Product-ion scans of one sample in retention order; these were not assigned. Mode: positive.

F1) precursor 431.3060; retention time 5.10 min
Very strong [60-100%] | 145.0384
Strong [25-60%] | 106.0234, 280.2508
Medium [5-25%] | 83.0556, 97.0735, 116.0083, 135.0929, 146.0418, 163.0502, 163.1279, 233.2098, 251.2237, 281.2551, 298.2615, 326.2597, 395.2839, 413.2923, 429.2556

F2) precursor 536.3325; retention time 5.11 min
Very strong [60-100%] | 536.3327
Strong [25-60%] | 533.3647
Medium [5-25%] | 104.0804, 534.3672
Weak [0-5%] | 132.0784, 518.3234

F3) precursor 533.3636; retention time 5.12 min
Very strong [60-100%] | 533.3647
Medium [5-25%] | 531.2531, 531.3631
Weak [0-5%] | 104.0789, 132.0779, 142.9173, 238.1014, 284.9940, 322.2035, 347.2139, 382.2353, 401.1505, 411.3024, 419.1710, 421.1745, 518.3212, 519.3291, 530.3471

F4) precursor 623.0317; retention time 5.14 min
Very strong [60-100%] | 540.0042, 623.0321
Strong [25-60%] | 477.9857, 558.0151
Medium [5-25%] | 289.9306, 331.9446, 351.9512, 393.9641, 413.9713, 415.9668, 455.9832, 475.9902, 541.0073, 621.4202
Weak [0-5%] | 457.9791

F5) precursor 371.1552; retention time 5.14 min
Very strong [60-100%] | 371.1551
Medium [5-25%] | 81.0416, 185.0071, 285.0004
Weak [0-5%] | 95.0578, 105.0427, 121.0402, 137.0227, 141.0477, 147.0616, 161.0403, 168.0457, 172.0969, 185.0788, 265.1251, 328.1892, 331.1809, 342.2577

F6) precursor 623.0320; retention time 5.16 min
Very strong [60-100%] | 540.0043, 623.0322
Strong [25-60%] | 477.9862, 558.0153
Medium [5-25%] | 289.9314, 331.9430, 351.9518, 393.9643, 413.9702, 415.9669, 455.9826, 457.9808, 475.9908, 541.0066, 621.4241
Weak [0-5%] | 290.9173, 353.9471, 559.0155

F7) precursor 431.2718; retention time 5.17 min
Very strong [60-100%] | 431.2696
Medium [5-25%] | 105.0443, 109.0739, 119.0599, 121.0758, 129.0479, 135.0942, 143.0640, 145.0395, 145.0780, 147.0928, 163.0526, 171.0952, 183.0975, 280.2513, 371.1514, 389.2211, 429.2575

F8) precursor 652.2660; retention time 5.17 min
Very strong [60-100%] | 362.2223, 390.2176, 650.2673, 652.2648
Strong [25-60%] | 302.1985, 330.1961, 391.2210
Medium [5-25%] | 246.1698, 303.1980, 331.1998, 339.1826, 347.2097, 363.2284, 448.2634, 449.2649, 590.2484, 592.2393, 615.2283

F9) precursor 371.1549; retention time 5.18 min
Very strong [60-100%] | 371.1561
Strong [25-60%] | 266.9882, 331.1788
Medium [5-25%] | 91.0264, 93.0410, 125.0735, 129.0424, 133.0767, 136.0392, 137.0191, 142.0554, 147.0956, 157.0776, 247.9235, 284.9975, 286.9904, 304.2151, 369.2303

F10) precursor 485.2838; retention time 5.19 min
Very strong [60-100%] | 387.1814
Strong [25-60%] | 244.1163, 327.1578
Medium [5-25%] | 134.0733, 388.1839, 483.4104, 485.2838
Weak [0-5%] | 91.0261, 155.0106, 245.1196, 328.1618, 401.1598, 419.1713, 453.2573

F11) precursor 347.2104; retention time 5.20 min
Very strong [60-100%] | 119.0602, 347.2099
Strong [25-60%] | 105.0436, 145.0781, 147.0948, 159.0965, 211.1314, 267.1981
Medium [5-25%] | 91.0253, 107.0595, 131.0616, 157.0798, 161.1117, 169.0819, 173.1122, 183.0970, 197.1152, 225.1485

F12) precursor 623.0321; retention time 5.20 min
Very strong [60-100%] | 540.0042, 623.0319
Strong [25-60%] | 477.9855, 558.0145
Medium [5-25%] | 331.9427, 393.9634, 413.9699, 415.9665, 455.9831, 475.9903, 541.0067
Weak [0-5%] | 289.9319, 290.9150, 351.9527

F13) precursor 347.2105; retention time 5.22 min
Very strong [60-100%] | 119.0603, 159.0956
Strong [25-60%] | 105.0427, 107.0588, 131.0613, 133.0775, 145.0793, 147.0951, 157.0797, 169.0813, 183.0962, 197.1147, 211.1309, 347.2096
Medium [5-25%] | 171.0968, 225.1482, 253.1807, 267.1967

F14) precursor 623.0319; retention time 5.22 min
Very strong [60-100%] | 540.0036, 623.0324
Strong [25-60%] | 477.9846
Medium [5-25%] | 331.9432, 351.9508, 393.9642, 413.9703, 415.9664, 455.9829, 475.9898, 541.0059, 558.0158
Weak [0-5%] | 289.9320, 353.9464, 457.9797

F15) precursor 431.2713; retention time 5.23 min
Very strong [60-100%] | 431.2703
Medium [5-25%] | 105.0427, 107.0585, 109.0732, 119.0598, 130.0601, 131.0626, 145.0798, 161.0705, 189.0737, 211.1284, 318.1607, 365.2038, 369.7143, 389.2241, 415.2118, 416.2159, 428.2034

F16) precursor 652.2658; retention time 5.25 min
Very strong [60-100%] | 362.2223, 390.2183, 650.2669, 652.2655
Strong [25-60%] | 302.1984, 330.1946
Medium [5-25%] | 246.1689, 303.2012, 331.1980, 363.2257, 391.2222, 448.2627, 590.2438, 592.2439
Weak [0-5%] | 388.2394, 449.2660, 591.2474, 593.2467

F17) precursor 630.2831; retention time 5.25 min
Very strong [60-100%] | 112.0499, 224.1851
Strong [25-60%] | 280.2147, 330.2337
Medium [5-25%] | 125.0353, 125.0716, 139.0889, 142.1001, 143.0476, 149.0744, 156.1172, 168.1181, 175.0922, 193.1042, 194.1005, 212.1478, 225.1886, 348.2448

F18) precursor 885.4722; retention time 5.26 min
Very strong [60-100%] | 885.4721
Weak [0-5%] | 477.2582, 480.3618, 484.3003, 857.4775, 858.4881

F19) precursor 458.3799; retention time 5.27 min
Very strong [60-100%] | 458.3794
Strong [25-60%] | 398.2599
Medium [5-25%] | 399.2633
Weak [0-5%] | 83.0567, 97.0736, 116.0462, 144.0797, 161.0759, 189.0738, 236.1332, 398.3208, 400.2654, 415.1791, 433.1886, 451.1971

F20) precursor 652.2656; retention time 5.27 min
Very strong [60-100%] | 362.2222, 390.2183, 650.2684, 652.2654
Strong [25-60%] | 302.1978, 330.1961
Medium [5-25%] | 246.1690, 331.1978, 363.2248, 368.1917, 391.2231, 448.2632, 449.2643, 518.3398, 536.3530, 546.3320, 590.2433, 592.2449

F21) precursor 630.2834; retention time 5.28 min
Very strong [60-100%] | 112.0497, 224.1855, 280.2157, 547.3591
Strong [25-60%] | 175.0929, 330.2326, 548.3623
Medium [5-25%] | 125.0725, 149.0746, 156.1173, 193.1051, 225.1886, 296.1546, 348.2428, 409.2444, 414.1757, 627.2842, 627.4523

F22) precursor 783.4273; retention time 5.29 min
Very strong [60-100%] | 783.4275
Weak [0-5%] | 375.1779, 415.1785, 431.2708, 433.1880, 451.2008, 488.2637, 489.2667, 741.3475, 759.3677, 777.3711

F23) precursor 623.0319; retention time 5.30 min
Very strong [60-100%] | 540.0045, 623.0320
Strong [25-60%] | 477.9859, 558.0154
Medium [5-25%] | 331.9444, 351.9518, 393.9640, 413.9702, 415.9659, 455.9831, 457.9797, 475.9900, 541.0076
Weak [0-5%] | 289.9303, 395.9599, 478.9854

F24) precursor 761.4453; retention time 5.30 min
Very strong [60-100%] | 296.1532, 409.2425
Strong [25-60%] | 268.1566, 410.2456
Medium [5-25%] | 134.0730, 135.0570, 269.1599, 297.1565, 338.2349, 633.4026
Weak [0-5%] | 136.0597, 298.1594, 411.2507, 634.4036

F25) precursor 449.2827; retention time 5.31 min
Very strong [60-100%] | 446.3788
Strong [25-60%] | 447.3823
Medium [5-25%] | 449.2827
Weak [0-5%] | 309.1970, 327.2104, 345.2216

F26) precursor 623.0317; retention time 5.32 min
Very strong [60-100%] | 540.0042, 623.0315
Strong [25-60%] | 477.9847
Medium [5-25%] | 289.9311, 331.9451, 351.9517, 393.9633, 413.9702, 415.9667, 455.9832, 475.9906, 541.0065, 558.0149, 588.1368
Weak [0-5%] | 457.9796

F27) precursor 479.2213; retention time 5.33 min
Very strong [60-100%] | 433.1873, 451.1989
Strong [25-60%] | 449.1599
Medium [5-25%] | 116.0448, 359.1836, 379.1533, 393.2878, 395.2087, 397.1647, 411.1347, 415.1755, 434.1902, 435.1862, 440.1207, 442.1164, 452.2024, 454.1671, 472.1770

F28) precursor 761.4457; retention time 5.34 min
Very strong [60-100%] | 296.1539, 409.2426
Strong [25-60%] | 268.1568, 385.1689, 411.1202, 421.2270, 433.1887, 451.1989
Medium [5-25%] | 135.0567, 269.1600, 297.1575, 410.2473, 415.1796, 434.1959, 657.4235, 675.4374, 676.4361, 755.3930

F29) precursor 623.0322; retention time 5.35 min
Very strong [60-100%] | 540.0041, 623.0323
Strong [25-60%] | 477.9856
Medium [5-25%] | 331.9435, 351.9514, 393.9644, 413.9726, 415.9651, 455.9834, 475.9889, 541.0079, 558.0150
Weak [0-5%] | 289.9329, 457.9801, 478.9858

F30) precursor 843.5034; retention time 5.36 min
Very strong [60-100%] | 843.5037
Medium [5-25%] | 569.3298, 730.4177, 731.4210
Weak [0-5%] | 417.2554, 421.2280, 422.2286, 433.1877, 451.2023, 570.3326, 571.3413, 608.3046, 657.4220, 712.4040, 713.4072, 732.4270, 733.4277

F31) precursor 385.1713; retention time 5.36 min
Very strong [60-100%] | 385.1710
Medium [5-25%] | 91.0261, 383.2701
Weak [0-5%] | 105.0434, 119.0612, 121.0748, 131.0620, 133.0805, 135.0573, 143.0641, 145.0776, 147.0956, 159.0951, 182.0870, 231.1534, 323.1879, 341.2041, 383.2106

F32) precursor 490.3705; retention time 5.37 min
Very strong [60-100%] | 104.0803, 490.3706
Medium [5-25%] | 105.0827, 132.0782, 313.2633
Weak [0-5%] | 86.0676, 133.0816, 239.2209

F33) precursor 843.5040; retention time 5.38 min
Very strong [60-100%] | 843.5045
Medium [5-25%] | 569.3299, 730.4197, 731.4208
Weak [0-5%] | 385.1703, 415.1783, 417.2520, 433.1823, 447.2252, 515.3167, 570.3325, 571.3372, 608.2984, 675.4310, 712.4078, 713.4058, 732.4186, 841.5894

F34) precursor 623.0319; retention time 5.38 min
Very strong [60-100%] | 540.0041, 623.0323
Strong [25-60%] | 477.9856, 558.0161
Medium [5-25%] | 331.9445, 393.9639, 413.9707, 415.9673, 455.9842, 475.9899, 541.0062
Weak [0-5%] | 289.9303, 351.9508, 457.9796

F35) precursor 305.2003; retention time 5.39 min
Very strong [60-100%] | 305.2000
Strong [25-60%] | 125.0348
Medium [5-25%] | 81.0392, 82.9834, 95.0579, 97.0359, 105.0435, 107.0610, 109.0750, 126.0425, 137.0365, 153.0342, 154.0411, 167.0496, 168.0564, 181.0674, 217.1807, 251.1504

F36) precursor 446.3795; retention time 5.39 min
Very strong [60-100%] | 446.3792
Medium [5-25%] | 175.0922
Weak [0-5%] | 95.0584, 109.0759, 119.0612, 144.0786, 147.0944, 160.0680, 162.0914, 176.0970, 189.1473, 218.1217, 236.1337, 236.1851, 293.0348, 411.1213, 417.2121, 444.3604

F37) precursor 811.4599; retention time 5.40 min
Very strong [60-100%] | 811.4590
Strong [25-60%] | 809.4484
Weak [0-5%] | 385.1709, 468.3624, 548.2656, 549.2689

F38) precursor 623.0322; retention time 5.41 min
Very strong [60-100%] | 540.0049, 623.0316
Strong [25-60%] | 477.9853
Medium [5-25%] | 331.9451, 351.9505, 393.9631, 413.9709, 415.9673, 455.9825, 475.9900, 541.0068, 558.0157
Weak [0-5%] | 289.9313, 457.9771

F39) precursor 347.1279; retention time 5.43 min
Very strong [60-100%] | 185.1137, 225.1478, 347.1276
Strong [25-60%] | 143.0626, 145.0788, 155.0640, 157.0798, 159.0955, 169.0806, 183.0978, 197.1144, 211.1310, 267.1974
Medium [5-25%] | 119.0608, 131.0619, 199.1309, 253.1796, 305.0763

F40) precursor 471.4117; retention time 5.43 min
Very strong [60-100%] | 471.4110
Strong [25-60%] | 130.0623, 172.0772, 412.3358
Medium [5-25%] | 88.0102, 112.0492, 394.3246, 395.3260, 413.3395
Weak [0-5%] | 70.0325, 105.0435, 113.0350, 128.0452, 131.0658, 173.0802, 236.1334, 442.3860, 452.3129

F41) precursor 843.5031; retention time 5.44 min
Very strong [60-100%] | 843.5034
Medium [5-25%] | 569.3293, 730.4178, 731.4214
Weak [0-5%] | 255.1562, 368.2480, 432.2234, 433.2244, 434.2199, 481.3328, 570.3343, 592.3102, 594.4196, 608.3054, 609.3083, 712.4097, 713.4111, 732.4270

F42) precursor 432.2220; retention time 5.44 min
Very strong [60-100%] | 432.2221
Strong [25-60%] | 211.1100
Medium [5-25%] | 156.0110, 180.0652, 187.0338, 223.0124, 396.2427, 429.3122, 430.3161
Weak [0-5%] | 105.0429, 123.0561, 137.9990, 151.0534, 212.1141, 225.0092, 365.1384, 397.2491, 429.2570

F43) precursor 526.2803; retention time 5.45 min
Very strong [60-100%] | 526.2797
Medium [5-25%] | 105.0430, 308.1848, 382.2263, 506.3243, 523.2679, 523.7712, 524.3301, 524.3905
Weak [0-5%] | 126.0305, 147.0572, 184.0532, 195.0950, 413.2733, 507.3271, 523.3329, 523.4319, 524.2810

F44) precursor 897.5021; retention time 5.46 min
Very strong [60-100%] | 897.5023
Weak [0-5%] | 385.1694, 480.2473

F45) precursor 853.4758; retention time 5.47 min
Very strong [60-100%] | 853.4750
Weak [0-5%] | 398.2608, 419.1475, 480.2423

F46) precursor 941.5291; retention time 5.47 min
Very strong [60-100%] | 941.5294
Medium [5-25%] | 480.2438, 481.2460, 482.2473
Weak [0-5%] | 140.0855, 167.0627, 168.0819, 385.1694, 419.1529, 447.2545, 483.2459, 515.3104, 524.3371, 530.3353, 556.1971, 615.3107, 620.3882, 643.1976

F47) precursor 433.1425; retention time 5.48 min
Very strong [60-100%] | 211.1095
Medium [5-25%] | 123.0556, 127.0066, 151.0538, 159.0363, 180.0650, 187.0335, 189.0306, 212.1127, 223.0126, 225.0100, 365.1366
Weak [0-5%] | 88.9865, 104.9836, 111.0179, 154.0465, 213.1069, 224.0157

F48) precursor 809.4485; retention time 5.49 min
Very strong [60-100%] | 809.4487
Weak [0-5%] | 184.0546, 373.2253, 374.2359, 377.2246, 380.3156, 385.1724, 398.2596, 402.2939, 419.1472, 420.1501, 421.1460, 457.3955, 806.6003, 807.6144

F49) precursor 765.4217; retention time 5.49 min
Very strong [60-100%] | 765.4215
Weak [0-5%] | 373.2281, 385.1709, 398.2618, 405.2565, 417.2574, 762.5272, 763.5352

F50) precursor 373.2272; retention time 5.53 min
Very strong [60-100%] | 371.2692, 373.2271
Medium [5-25%] | 81.0383, 107.0603, 119.0623, 136.0392, 149.0714, 157.0784, 247.9220, 268.9690, 284.9961, 299.0501, 301.0528, 331.1777, 331.2094, 332.1863, 333.1952, 371.3332

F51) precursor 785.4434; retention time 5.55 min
Very strong [60-100%] | 785.4428
Medium [5-25%] | 781.5312, 782.5369
Weak [0-5%] | 100.0852, 264.1840, 308.1848, 373.2294, 385.1742, 399.2438, 415.2398, 433.2864, 443.0242, 447.8346, 488.2636, 489.2666, 741.3470, 742.3519, 783.5349

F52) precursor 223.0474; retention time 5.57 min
Very strong [60-100%] | 190.9827, 207.0152, 208.9948
Medium [5-25%] | 151.0022, 169.0152, 191.9827, 192.9795, 208.0168, 209.9949, 210.9902
Weak [0-5%] | 73.0164, 132.9902, 162.9505, 164.9652, 189.0014, 196.9568, 198.9722, 214.9698

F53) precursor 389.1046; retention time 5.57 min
Very strong [60-100%] | 225.0272
Strong [25-60%] | 207.0153, 223.0476, 299.0504
Medium [5-25%] | 149.0230, 167.0350, 224.0484, 226.0278, 227.0228, 281.0388, 283.0200, 300.0512
Weak [0-5%] | 208.0155, 265.0061, 266.9866, 282.0399, 284.9989, 301.0487

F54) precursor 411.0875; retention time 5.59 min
Very strong [60-100%] | 411.0870
Medium [5-25%] | 105.0436, 119.0617, 184.1124, 225.0276
Weak [0-5%] | 93.0441, 107.0593, 109.0768, 128.0827, 134.0731, 145.0783, 157.0806, 159.0965, 165.0714, 171.0992, 226.0264, 239.1719, 301.0505

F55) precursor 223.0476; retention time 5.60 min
Very strong [60-100%] | 190.9821, 207.0161, 208.9941
Medium [5-25%] | 73.0161, 91.0275, 132.9899, 169.0133, 191.9842, 192.9813, 208.0140, 209.9972, 210.9928
Weak [0-5%] | 150.9516, 163.0085, 180.9630, 189.0026, 194.9797, 196.9535

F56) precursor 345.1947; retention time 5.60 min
Very strong [60-100%] | 97.0730, 121.0753, 135.0934
Strong [25-60%] | 76.0095, 81.0399, 83.0555, 93.0418, 95.0574, 97.0370, 107.0584, 109.0736, 111.0918, 149.1099, 177.1458, 225.1483, 233.2115
Medium [5-25%] | 79.0248, 105.0435

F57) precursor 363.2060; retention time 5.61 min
Very strong [60-100%] | 363.2062
Strong [25-60%] | 119.0607, 131.0609, 133.0771, 143.0636, 145.0792, 157.0810, 159.0956, 169.0815, 183.0973, 197.1141, 225.1472, 347.1270
Medium [5-25%] | 91.0260, 117.0443, 155.0623, 211.1312, 267.1968

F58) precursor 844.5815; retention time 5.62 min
Very strong [60-100%] | 844.5813
Medium [5-25%] | 255.1566, 368.2455, 478.2317, 758.5070, 842.5264
Weak [0-5%] | 142.0642, 369.2491, 433.2447, 466.2599, 479.2350, 480.2253, 481.3354, 594.4285, 686.4841, 730.4210, 759.5132, 841.5837

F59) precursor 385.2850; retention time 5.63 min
Very strong [60-100%] | 385.2848
Medium [5-25%] | 225.0272
Weak [0-5%] | 115.0610, 133.0765, 145.0820, 149.0215, 163.0561, 165.0719, 167.0338, 169.0839, 207.0161, 223.0469, 227.0053, 281.0388, 283.0243, 299.0504, 325.2040, 383.2374

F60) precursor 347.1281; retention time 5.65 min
Very strong [60-100%] | 183.0977, 225.1480, 347.1270
Strong [25-60%] | 131.0630, 143.0626, 155.0639, 159.0970, 169.0807, 185.1142, 197.1144, 211.1306, 267.1976
Medium [5-25%] | 119.0610, 145.0785, 157.0809, 171.0971, 212.1380, 307.1488

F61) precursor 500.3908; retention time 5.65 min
Very strong [60-100%] | 236.1342, 500.3915
Medium [5-25%] | 144.0791, 237.1380, 482.3799
Weak [0-5%] | 339.2793, 415.1756, 483.3829, 497.3547, 498.3569

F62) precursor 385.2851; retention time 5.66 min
Very strong [60-100%] | 385.2853
Medium [5-25%] | 225.0273
Weak [0-5%] | 91.0274, 93.0424, 105.0433, 131.0621, 133.0770, 145.0769, 147.0950, 149.0221, 157.0808, 167.0341, 207.0139, 223.0478, 281.0386, 299.0516, 323.1904, 327.2219

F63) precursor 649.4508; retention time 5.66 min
Very strong [60-100%] | 649.4507
Weak [0-5%] | 105.0442, 121.0776, 133.0829, 289.1391, 307.1478, 327.2204, 345.1952, 373.2286, 446.2194, 575.2292, 615.2231, 646.4030, 646.4741, 647.4285

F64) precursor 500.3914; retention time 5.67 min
Very strong [60-100%] | 236.1343, 500.3920
Medium [5-25%] | 104.0797, 144.0801, 237.1380, 482.3805, 483.3854, 497.3161, 497.3575
Weak [0-5%] | 132.0798, 339.2798, 395.2078, 415.1758, 497.8162, 498.3157, 498.3619

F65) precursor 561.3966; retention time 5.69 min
Very strong [60-100%] | 561.3969
Weak [0-5%] | 105.0424, 170.9862, 424.3033, 559.1281, 559.3413, 559.6749

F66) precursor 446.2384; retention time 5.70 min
Very strong [60-100%] | 446.2383
Weak [0-5%] | 443.3285

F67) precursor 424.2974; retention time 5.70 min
Very strong [60-100%] | 169.0213
Strong [25-60%] | 168.0372, 171.0186, 424.2975
Medium [5-25%] | 105.0436, 170.0315, 186.0493, 188.0475, 324.3164, 364.2740, 392.2269
Weak [0-5%] | 133.0408, 150.0693, 187.0534, 282.2648, 342.2905, 365.2780, 394.2248

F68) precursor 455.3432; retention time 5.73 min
Very strong [60-100%] | 130.0260
Medium [5-25%] | 84.0150, 129.0426, 131.0297, 147.0543, 291.2567, 453.2933, 453.3241
Weak [0-5%] | 95.0577, 101.0437, 102.0283, 273.2449, 308.2849, 453.7911

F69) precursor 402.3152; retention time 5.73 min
Very strong [60-100%] | 264.2551, 282.2669
Strong [25-60%] | 265.2404
Medium [5-25%] | 109.0752, 121.0767, 283.2715, 300.2778, 306.2700, 324.2791, 332.2494, 342.2905, 343.2930, 399.2442, 399.2980, 400.2436, 400.3015
Weak [0-5%] | 105.0412, 286.1765

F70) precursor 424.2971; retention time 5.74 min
Very strong [60-100%] | 169.0211
Strong [25-60%] | 168.0374, 171.0182, 324.3167
Medium [5-25%] | 95.0587, 105.0434, 170.0292, 186.0493, 188.0463, 364.2722, 367.2160, 392.2281, 424.2951
Weak [0-5%] | 81.0398, 123.0922, 133.0422, 135.0582, 150.0715

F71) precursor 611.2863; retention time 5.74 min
Very strong [60-100%] | 607.8860, 611.2864
Strong [25-60%] | 533.2518, 608.3881
Medium [5-25%] | 517.2260, 523.2654, 529.3461, 530.3502, 534.2557, 539.2626, 551.2628, 552.2684, 567.2593, 568.2598, 578.3581, 594.2511, 608.8906, 609.2746

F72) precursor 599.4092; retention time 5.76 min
Very strong [60-100%] | 109.0752
Strong [25-60%] | 147.0582, 173.1129, 233.1375
Medium [5-25%] | 119.0608, 121.0757, 135.0573, 145.0785, 157.0803, 159.0593, 161.0753, 167.0867, 171.0964, 173.0765, 183.0977, 197.1142, 209.1150, 599.4097

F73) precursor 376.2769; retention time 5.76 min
Very strong [60-100%] | 93.0417, 95.0578, 105.0434, 107.0590, 109.0748, 119.0607, 121.0764, 133.0775, 145.0789, 147.0947
Strong [25-60%] | 81.0402, 91.0255, 109.0380, 135.0936, 137.1096, 157.0802, 161.1117, 185.1132

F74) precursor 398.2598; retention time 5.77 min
Very strong [60-100%] | 285.1703, 398.2599
Medium [5-25%] | 286.1742
Weak [0-5%] | 264.2536, 282.2654, 357.1942

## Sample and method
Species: Cyanobacteria
Instrument: maXis
Preparation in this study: Extracts and SPE fractions; UltiMate 3000 UPLC, Kinetex 1.7 um C18 column (50x2.1 mm), maXis Impact HD Q-TOF with ESI, Bruker.
Method: C18 reversed phase, ESI, maXis Q-TOF
Dataset: Cyanobacteria extracts and fractions - LC-MSMS
Accession: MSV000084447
